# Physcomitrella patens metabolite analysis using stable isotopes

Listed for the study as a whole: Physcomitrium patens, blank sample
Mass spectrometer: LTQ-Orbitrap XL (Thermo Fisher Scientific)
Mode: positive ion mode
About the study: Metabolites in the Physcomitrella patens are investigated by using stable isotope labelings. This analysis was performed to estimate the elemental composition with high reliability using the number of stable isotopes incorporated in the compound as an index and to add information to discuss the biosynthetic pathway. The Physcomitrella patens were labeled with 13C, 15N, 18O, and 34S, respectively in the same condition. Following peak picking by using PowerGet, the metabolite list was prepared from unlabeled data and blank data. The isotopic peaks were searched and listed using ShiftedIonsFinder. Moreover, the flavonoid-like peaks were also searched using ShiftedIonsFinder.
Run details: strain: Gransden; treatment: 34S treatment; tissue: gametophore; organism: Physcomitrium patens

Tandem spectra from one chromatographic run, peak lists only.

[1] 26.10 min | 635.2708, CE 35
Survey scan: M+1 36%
strong (>30%): 617.195
medium (5-30%): 607.209
weak (<5%): 468.228 589.449 606.221

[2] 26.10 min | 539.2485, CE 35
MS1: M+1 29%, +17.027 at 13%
strong (>30%): 291.096 292.104 522.076
medium (5-30%): 256.235 273.235 274.292 478.278 504.322 530.818
weak (<5%): 496.166 503.655 523.114

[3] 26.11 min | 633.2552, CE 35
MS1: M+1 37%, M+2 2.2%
strong (>30%): 605.218
medium (5-30%): 587.288 615.186
weak (<5%): 468.196 470.186 597.364

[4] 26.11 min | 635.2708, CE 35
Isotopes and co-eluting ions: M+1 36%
strong (>30%): 618.202
medium (5-30%): 608.294
weak (<5%): 469.198 590.256

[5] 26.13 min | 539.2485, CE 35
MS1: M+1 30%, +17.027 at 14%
strong (>30%): 291.097
medium (5-30%): 273.137 520.790
weak (<5%): 255.224 503.026

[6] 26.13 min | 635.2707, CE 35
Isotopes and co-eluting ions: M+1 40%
strong (>30%): 617.210
weak (<5%): 468.220 589.200 607.381

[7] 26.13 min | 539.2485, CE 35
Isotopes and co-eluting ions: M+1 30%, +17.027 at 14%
strong (>30%): 291.096 292.181
medium (5-30%): 273.195 274.137 504.084 521.401 522.118 530.927
weak (<5%): 477.760 508.290

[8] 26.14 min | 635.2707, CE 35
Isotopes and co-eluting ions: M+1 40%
strong (>30%): 618.236
medium (5-30%): 608.232 617.562
weak (<5%): 469.244 590.322

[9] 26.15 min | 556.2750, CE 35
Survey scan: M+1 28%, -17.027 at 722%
strong (>30%): 538.353 539.040
medium (5-30%): 287.249 290.351 308.232 420.206 456.194 495.905 497.218 512.342 520.171 534.126 537.339 546.936 547.629
weak (<5%): 394.370 426.467 511.396

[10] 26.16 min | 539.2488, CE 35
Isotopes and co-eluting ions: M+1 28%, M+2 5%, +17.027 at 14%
strong (>30%): 291.105
medium (5-30%): 273.144 520.834
weak (<5%): 255.229 503.051

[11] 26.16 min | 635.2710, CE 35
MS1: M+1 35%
strong (>30%): 617.183
weak (<5%): 468.142 589.218 607.309

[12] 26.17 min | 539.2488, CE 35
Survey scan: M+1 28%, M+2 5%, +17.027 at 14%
strong (>30%): 291.091 292.194 522.257
medium (5-30%): 273.294 274.237 504.134 530.716 531.434
weak (<5%): 472.454 477.992 494.508 496.490 521.481 523.228

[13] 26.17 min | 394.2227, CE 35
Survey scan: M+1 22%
strong (>30%): 376.190
medium (5-30%): 247.177 348.234
weak (<5%): 265.312

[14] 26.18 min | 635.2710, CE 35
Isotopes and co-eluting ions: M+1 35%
strong (>30%): 618.204
medium (5-30%): 608.107
weak (<5%): 590.299

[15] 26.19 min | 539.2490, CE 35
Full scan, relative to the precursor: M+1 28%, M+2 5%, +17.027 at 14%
strong (>30%): 291.057
medium (5-30%): 273.208 503.130 520.972
weak (<5%): 255.169

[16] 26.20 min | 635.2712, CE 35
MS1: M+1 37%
strong (>30%): 617.203
medium (5-30%): 468.138
weak (<5%): 589.189 607.253

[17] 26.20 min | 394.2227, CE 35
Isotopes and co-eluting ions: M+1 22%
strong (>30%): 376.212
medium (5-30%): 247.257 348.186
weak (<5%): 265.168

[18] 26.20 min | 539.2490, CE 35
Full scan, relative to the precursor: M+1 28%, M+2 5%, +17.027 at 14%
strong (>30%): 291.200 292.196 522.186 530.895
medium (5-30%): 256.135 273.067 274.223 496.375 504.128 521.182
weak (<5%): 255.286 443.898 477.884 485.893 525.487 526.484 531.689

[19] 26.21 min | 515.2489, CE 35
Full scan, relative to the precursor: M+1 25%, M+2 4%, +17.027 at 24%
strong (>30%): 249.231 267.059 497.243
medium (5-30%): 193.160 211.147 231.175 394.280 435.205 471.243 479.250 496.379
weak (<5%): 423.256 441.264 453.215 461.319 505.440

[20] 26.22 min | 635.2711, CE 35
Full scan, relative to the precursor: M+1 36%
strong (>30%): 617.201
medium (5-30%): 468.210 605.190 606.251 618.183
weak (<5%): 589.280 607.255 615.168

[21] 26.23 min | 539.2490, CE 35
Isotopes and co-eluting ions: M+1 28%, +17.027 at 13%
strong (>30%): 291.084
medium (5-30%): 197.167 273.136 503.179 521.143
weak (<5%): 207.146 255.244 520.509

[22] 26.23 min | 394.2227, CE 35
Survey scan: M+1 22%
strong (>30%): 376.206
medium (5-30%): 247.190 348.175
weak (<5%): 265.264

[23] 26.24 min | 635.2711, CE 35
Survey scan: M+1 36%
strong (>30%): 618.231
weak (<5%): 469.284 590.262 608.231

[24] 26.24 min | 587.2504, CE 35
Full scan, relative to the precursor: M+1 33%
strong (>30%): 569.205
medium (5-30%): 432.307 450.113

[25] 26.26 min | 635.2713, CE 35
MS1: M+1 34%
strong (>30%): 617.309 618.222
medium (5-30%): 468.213 605.187 606.265 616.680
weak (<5%): 607.328 615.156

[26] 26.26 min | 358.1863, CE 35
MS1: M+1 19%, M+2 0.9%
strong (>30%): 340.107
medium (5-30%): 211.044 312.110
weak (<5%): 228.979

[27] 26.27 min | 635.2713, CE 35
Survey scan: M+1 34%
strong (>30%): 618.183
weak (<5%): 608.160

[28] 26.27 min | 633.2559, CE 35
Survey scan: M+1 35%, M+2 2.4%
strong (>30%): 605.206
medium (5-30%): 587.206 615.151

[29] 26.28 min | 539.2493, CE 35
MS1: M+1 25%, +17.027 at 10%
strong (>30%): 273.267 291.092
medium (5-30%): 189.200 197.229 207.223 255.187 455.190 503.082 521.088
weak (<5%): 179.207 215.184 230.989 495.177 520.299

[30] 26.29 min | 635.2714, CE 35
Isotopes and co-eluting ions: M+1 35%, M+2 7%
strong (>30%): 617.203
medium (5-30%): 468.112 605.193 618.249
weak (<5%): 606.295 607.324 615.190

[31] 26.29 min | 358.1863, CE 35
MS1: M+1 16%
strong (>30%): 340.095
medium (5-30%): 211.000 312.186
weak (<5%): 229.100

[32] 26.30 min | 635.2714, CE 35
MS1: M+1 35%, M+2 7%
strong (>30%): 618.274
weak (<5%): 469.159

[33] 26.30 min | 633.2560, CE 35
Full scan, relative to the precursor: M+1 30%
strong (>30%): 605.189 615.187
weak (<5%): 466.120 587.186 597.342 614.489

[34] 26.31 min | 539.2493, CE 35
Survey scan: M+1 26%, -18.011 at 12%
strong (>30%): 197.214 273.172 291.078
medium (5-30%): 189.056 207.258 255.183 455.188 503.060 520.948
weak (<5%): 179.227 445.054 481.218

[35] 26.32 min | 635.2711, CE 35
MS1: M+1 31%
strong (>30%): 617.165 618.218
medium (5-30%): 468.199 605.229
weak (<5%): 472.186 615.216

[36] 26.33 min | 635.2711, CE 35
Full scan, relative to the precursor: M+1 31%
strong (>30%): 618.221
weak (<5%): 469.236

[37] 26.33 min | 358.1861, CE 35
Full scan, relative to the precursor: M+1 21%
strong (>30%): 340.136
medium (5-30%): 210.973 312.147
weak (<5%): 229.150

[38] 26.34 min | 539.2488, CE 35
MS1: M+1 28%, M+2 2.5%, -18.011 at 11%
strong (>30%): 273.160 291.084
medium (5-30%): 189.177 197.106 255.246 455.252 521.092
weak (<5%): 215.268

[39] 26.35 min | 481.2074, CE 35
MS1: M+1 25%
strong (>30%): 215.178 233.133 444.162 445.166 462.101 463.210
medium (5-30%): 159.026 173.197 187.151 217.227 243.259 271.060 310.102 311.139 418.227 419.194 436.281 437.252

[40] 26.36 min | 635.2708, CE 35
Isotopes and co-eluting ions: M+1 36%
strong (>30%): 617.209 618.279
medium (5-30%): 468.217
weak (<5%): 472.189 615.231

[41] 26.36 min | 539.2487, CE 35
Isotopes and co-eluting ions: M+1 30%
strong (>30%): 291.105
medium (5-30%): 197.229 207.160 273.197 455.251 521.136
weak (<5%): 189.208 255.189 520.470

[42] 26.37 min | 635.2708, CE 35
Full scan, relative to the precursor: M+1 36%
strong (>30%): 618.199
weak (<5%): 469.212

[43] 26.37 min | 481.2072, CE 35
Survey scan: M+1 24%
strong (>30%): 215.213 233.189 444.206 445.187 462.086 463.150
medium (5-30%): 159.078 173.130 175.105 177.153 187.171 310.103 311.221 362.180 418.263 419.233 436.233 437.313

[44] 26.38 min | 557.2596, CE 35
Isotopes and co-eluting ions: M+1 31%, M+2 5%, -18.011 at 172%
strong (>30%): 420.236 539.090
medium (5-30%): 394.300 521.248
weak (<5%): 291.197 513.190

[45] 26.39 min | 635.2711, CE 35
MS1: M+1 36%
strong (>30%): 617.179 618.255
medium (5-30%): 468.172
weak (<5%): 615.268

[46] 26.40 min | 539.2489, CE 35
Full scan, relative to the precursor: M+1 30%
strong (>30%): 291.119
medium (5-30%): 273.158 520.926
weak (<5%): 197.064 255.222

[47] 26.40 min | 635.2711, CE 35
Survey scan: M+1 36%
strong (>30%): 618.225
weak (<5%): 469.222

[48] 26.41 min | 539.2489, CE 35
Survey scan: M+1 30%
strong (>30%): 291.101 292.110 522.143
medium (5-30%): 197.034 198.168 207.197 208.130 273.175 274.174 456.198 504.043 530.839
weak (<5%): 256.276

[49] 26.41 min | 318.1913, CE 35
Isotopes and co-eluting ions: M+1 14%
strong (>30%): 262.148
medium (5-30%): 304.246 309.246
weak (<5%): 300.098

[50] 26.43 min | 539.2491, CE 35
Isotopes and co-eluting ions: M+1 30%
strong (>30%): 291.047
medium (5-30%): 273.210 520.894
weak (<5%): 255.156

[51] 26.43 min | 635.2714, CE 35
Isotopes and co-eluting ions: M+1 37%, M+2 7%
strong (>30%): 617.220
medium (5-30%): 468.172

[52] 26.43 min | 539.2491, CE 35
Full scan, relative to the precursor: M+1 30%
strong (>30%): 291.059 292.166 522.006
medium (5-30%): 273.263 274.292
weak (<5%): 197.123 198.244 207.246 216.140 256.256 456.279 530.895

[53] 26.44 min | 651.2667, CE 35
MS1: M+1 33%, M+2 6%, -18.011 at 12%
strong (>30%): 414.202 633.268
medium (5-30%): 496.174 514.086 605.285 632.568
weak (<5%): 277.150 623.238

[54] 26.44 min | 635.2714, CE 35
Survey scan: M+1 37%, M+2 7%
strong (>30%): 618.185
weak (<5%): 469.327

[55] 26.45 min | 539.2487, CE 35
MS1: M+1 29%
strong (>30%): 291.089
medium (5-30%): 273.154 521.054
weak (<5%): 255.278

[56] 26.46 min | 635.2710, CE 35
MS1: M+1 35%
strong (>30%): 617.260
medium (5-30%): 468.142

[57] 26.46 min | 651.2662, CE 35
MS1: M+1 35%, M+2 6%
strong (>30%): 414.212 633.195
medium (5-30%): 496.298 514.174 605.307
weak (<5%): 277.198

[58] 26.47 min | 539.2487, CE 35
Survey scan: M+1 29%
strong (>30%): 274.191 291.121 292.069 522.076
medium (5-30%): 190.235 197.194 198.176 207.103 208.141 273.135 456.257 530.869
weak (<5%): 189.218 216.267 455.313 496.240 521.305

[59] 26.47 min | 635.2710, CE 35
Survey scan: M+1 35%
strong (>30%): 618.284
medium (5-30%): 617.426
weak (<5%): 469.168

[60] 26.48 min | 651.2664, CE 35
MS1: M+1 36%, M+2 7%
strong (>30%): 633.202
medium (5-30%): 414.185 415.305 496.186 514.124 605.228 631.201 634.321
weak (<5%): 277.159 515.263 621.223
